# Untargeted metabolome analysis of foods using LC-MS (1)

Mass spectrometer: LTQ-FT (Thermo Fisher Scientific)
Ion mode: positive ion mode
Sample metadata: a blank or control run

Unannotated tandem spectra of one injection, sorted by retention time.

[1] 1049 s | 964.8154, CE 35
strong (>30%): 515.927
medium (5-30%): 408.628 500.313

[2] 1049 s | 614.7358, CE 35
strong (>30%): 355.055 509.986 577.881

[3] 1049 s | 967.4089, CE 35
strong (>30%): 958.486

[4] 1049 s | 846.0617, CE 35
strong (>30%): 776.995 792.059 824.741 828.381
medium (5-30%): 826.237

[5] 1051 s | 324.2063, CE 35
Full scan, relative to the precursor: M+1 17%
strong (>30%): 268.229
weak (<5%): 212.096

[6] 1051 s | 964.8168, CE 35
strong (>30%): 389.314 918.145

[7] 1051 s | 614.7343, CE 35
strong (>30%): 331.164 468.750 485.069 511.982 555.992 571.266 573.675 584.936 604.971
medium (5-30%): 514.669 572.870 594.429 596.681

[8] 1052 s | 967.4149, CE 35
strong (>30%): 967.023

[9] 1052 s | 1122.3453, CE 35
strong (>30%): 890.145 990.113
medium (5-30%): 453.924 633.898 766.084 790.228 878.096 878.963 891.220 970.387 991.192
weak (<5%): 555.050 566.961 667.257 767.096 777.931 838.216 992.371

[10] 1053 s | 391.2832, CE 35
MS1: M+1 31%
strong (>30%): 148.874 261.812 304.354 346.050
medium (5-30%): 143.833 167.889 347.162

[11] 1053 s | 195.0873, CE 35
strong (>30%): 138.011
medium (5-30%): 133.174 150.952 177.025
weak (<5%): 123.066 139.015

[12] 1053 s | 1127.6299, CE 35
strong (>30%): 1088.869 1109.704 1118.203
medium (5-30%): 316.104

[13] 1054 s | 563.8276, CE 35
strong (>30%): 391.946
medium (5-30%): 432.726 482.785

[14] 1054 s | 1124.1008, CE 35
strong (>30%): 972.491 992.243
medium (5-30%): 668.041 1058.990

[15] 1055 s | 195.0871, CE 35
strong (>30%): 138.084
medium (5-30%): 88.968 133.043 154.042 166.929 176.924
weak (<5%): 121.994 122.963

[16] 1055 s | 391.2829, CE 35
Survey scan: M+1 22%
strong (>30%): 148.970 166.953 280.073 356.362
medium (5-30%): 168.076 243.076 262.294 262.942 279.221 346.029 350.885 351.839 360.880 363.924 370.962 373.996 378.033
weak (<5%): 128.102 150.099

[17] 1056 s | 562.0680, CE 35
strong (>30%): 340.006 353.318 443.105 520.770 534.377 541.458 542.571 544.017
medium (5-30%): 414.985 516.006

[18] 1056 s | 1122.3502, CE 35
strong (>30%): 890.057 990.137
medium (5-30%): 664.776 766.086 778.064 790.095 878.093 879.049 891.223 969.998 971.372 991.130 1090.254
weak (<5%): 434.116 653.887 658.316 758.677 766.774 778.991 798.314 1086.050

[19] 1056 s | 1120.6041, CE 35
strong (>30%): 519.778

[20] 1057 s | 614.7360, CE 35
strong (>30%): 554.041 599.969
medium (5-30%): 520.897 593.173

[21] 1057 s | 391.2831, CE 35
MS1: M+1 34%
strong (>30%): 149.106 150.024 167.062 261.233 278.913 279.702
medium (5-30%): 224.231 239.741 258.128 260.289 346.265 347.301 363.802
weak (<5%): 350.807

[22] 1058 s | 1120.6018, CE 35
strong (>30%): 311.146 709.630 711.807 778.965 889.985 989.991 1064.212 1083.045

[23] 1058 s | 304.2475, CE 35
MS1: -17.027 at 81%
strong (>30%): 258.970 262.937 280.801 287.044
medium (5-30%): 198.956 203.976 258.229 262.158 263.810
weak (<5%): 134.843 193.798 218.953 231.966 282.039 289.353

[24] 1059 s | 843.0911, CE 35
strong (>30%): 820.431
medium (5-30%): 279.125 417.150

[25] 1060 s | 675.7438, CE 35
strong (>30%): 285.823 342.057 527.877 576.436 638.015 639.406

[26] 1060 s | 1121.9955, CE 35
strong (>30%): 990.145 991.167
medium (5-30%): 434.013 666.393 678.275 765.942 778.234 790.306 878.058 879.013 889.966 891.065 1034.827
weak (<5%): 414.037 596.237 778.908 804.580 1097.100 1103.256

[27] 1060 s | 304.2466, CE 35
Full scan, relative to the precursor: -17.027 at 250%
strong (>30%): 258.738 262.887 286.224 287.053
medium (5-30%): 199.027 264.049 280.863
weak (<5%): 161.010 172.182 187.974 198.176 220.269 248.930 261.038 269.239 284.103

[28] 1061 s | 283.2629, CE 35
strong (>30%): 241.104 247.140 265.243
medium (5-30%): 108.980 121.090 141.006 155.091 162.998 177.199 194.931 210.912 213.140 227.152 236.940 242.002 255.041 266.714
weak (<5%): 94.924 104.925 135.065 137.011 149.056 165.109 167.159 179.149 197.972 199.017 215.201 238.092 274.043

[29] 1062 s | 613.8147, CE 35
strong (>30%): 197.009 310.885 568.459

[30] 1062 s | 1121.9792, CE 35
strong (>30%): 890.240 990.018
medium (5-30%): 452.878 537.103 777.981 858.116 878.282 879.093 891.091 969.989
weak (<5%): 666.658 990.843 1031.803

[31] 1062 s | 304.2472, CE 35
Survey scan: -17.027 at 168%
strong (>30%): 262.857 286.358 287.000
medium (5-30%): 218.987 258.113 258.844 263.878 273.992
weak (<5%): 99.866 257.218 260.753 280.958

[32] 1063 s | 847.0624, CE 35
strong (>30%): 830.328
medium (5-30%): 523.072 560.326 810.458

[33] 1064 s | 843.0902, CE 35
strong (>30%): 292.912 543.781 804.662 833.444
medium (5-30%): 824.184

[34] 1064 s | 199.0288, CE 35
strong (>30%): 82.883 92.989 97.086 125.033 158.051 163.156 181.059
medium (5-30%): 70.908 72.898 74.094 86.932 94.957 97.991 106.876 108.048 109.081 110.902 122.036 123.107 128.045 136.153 137.042 143.069 155.928 184.188
weak (<5%): 109.875

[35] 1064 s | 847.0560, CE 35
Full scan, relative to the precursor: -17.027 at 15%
strong (>30%): 344.682 501.239 775.054
medium (5-30%): 542.412

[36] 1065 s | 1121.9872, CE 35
strong (>30%): 890.078 990.139
medium (5-30%): 665.918 678.878 778.264 790.165 791.333 869.871 878.153 879.026 990.976
weak (<5%): 434.357 470.132 765.933 767.202 779.332 891.497 1094.295

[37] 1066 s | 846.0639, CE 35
strong (>30%): 512.022
medium (5-30%): 242.523

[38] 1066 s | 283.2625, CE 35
strong (>30%): 265.222
medium (5-30%): 149.127 151.103 152.983 199.238 241.154 242.013 247.081 253.246 255.070
weak (<5%): 106.980 109.061 127.065 129.054 135.121 154.203 159.012 171.113 213.033 222.967 225.058 236.879 267.140

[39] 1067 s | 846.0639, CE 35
strong (>30%): 260.115 805.658 812.900 838.071

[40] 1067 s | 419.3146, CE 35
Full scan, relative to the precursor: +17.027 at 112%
strong (>30%): 127.071 149.062 274.739 292.789 378.207 391.990
medium (5-30%): 306.999 355.296 356.896 384.196 401.319 410.876
